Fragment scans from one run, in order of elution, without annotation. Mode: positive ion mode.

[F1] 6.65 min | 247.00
• 172.86 129
• 205.91 210
• 246.95 999
• 247.09 653

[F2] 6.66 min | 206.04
• 77.04 47
• 91.05 88
• 115.05 209
• 117.06 186
• 118.06 574
• 128.05 47
• 130.07 999
• 131.07 67
• 132.08 145
• 142.07 137
• 143.07 85
• 144.08 115
• 146.06 236
• 160.08 255
• 170.06 302
• 188.07 382
• 206.08 335

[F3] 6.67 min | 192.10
• 56.95 385
• 100.94 307
• 117.94 664
• 132.90 999
• 133.90 354
• 145.93 123
• 150.92 501
• 178.91 136

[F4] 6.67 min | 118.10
• 55.93 282
• 56.94 92
• 58.06 800
• 59.07 186
• 59.93 47
• 71.93 350
• 72.94 999
• 89.94 260
• 91.06 253
• 118.06 54
• 118.09 527

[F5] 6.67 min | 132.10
• 55.93 229
• 62.93 205
• 71.93 156
• 72.94 287
• 73.94 201
• 90.90 999
• 90.94 119
• 103.96 96
• 113.96 123
• 113.97 40
• 131.93 190

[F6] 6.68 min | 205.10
• 77.04 65
• 96.95 44
• 103.05 226
• 117.94 64
• 128.05 50
• 130.07 999
• 145.92 72

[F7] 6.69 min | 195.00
• 55.05 348
• 77.04 275
• 108.06 325
• 135.04 182
• 149.10 764
• 151.86 579
• 163.08 999
• 195.09 656
• 195.12 656
• 195.13 437

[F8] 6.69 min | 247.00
• 169.87 127
• 246.86 691
• 247.13 999

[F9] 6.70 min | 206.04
• 91.06 91
• 115.05 328
• 117.06 266
• 118.06 671
• 130.07 999
• 131.07 124
• 132.08 229
• 142.07 102
• 143.07 146
• 144.08 122
• 146.06 309
• 160.08 417
• 170.06 253
• 188.07 409
• 206.08 336

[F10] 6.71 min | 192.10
• 55.93 270
• 72.94 618
• 92.90 87
• 100.93 182
• 132.90 729
• 133.91 105
• 150.92 999
• 173.93 238

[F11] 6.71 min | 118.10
• 55.93 254
• 58.07 726
• 59.07 159
• 71.93 427
• 72.94 999
• 76.93 56
• 89.94 250
• 118.09 666

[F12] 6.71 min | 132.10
• 55.93 145
• 62.93 158
• 71.93 85
• 72.94 373
• 73.94 137
• 90.90 999
• 90.94 121
• 113.96 154
• 131.93 126

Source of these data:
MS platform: ABI Sciex 5600 TripleTOF
Run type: standard
This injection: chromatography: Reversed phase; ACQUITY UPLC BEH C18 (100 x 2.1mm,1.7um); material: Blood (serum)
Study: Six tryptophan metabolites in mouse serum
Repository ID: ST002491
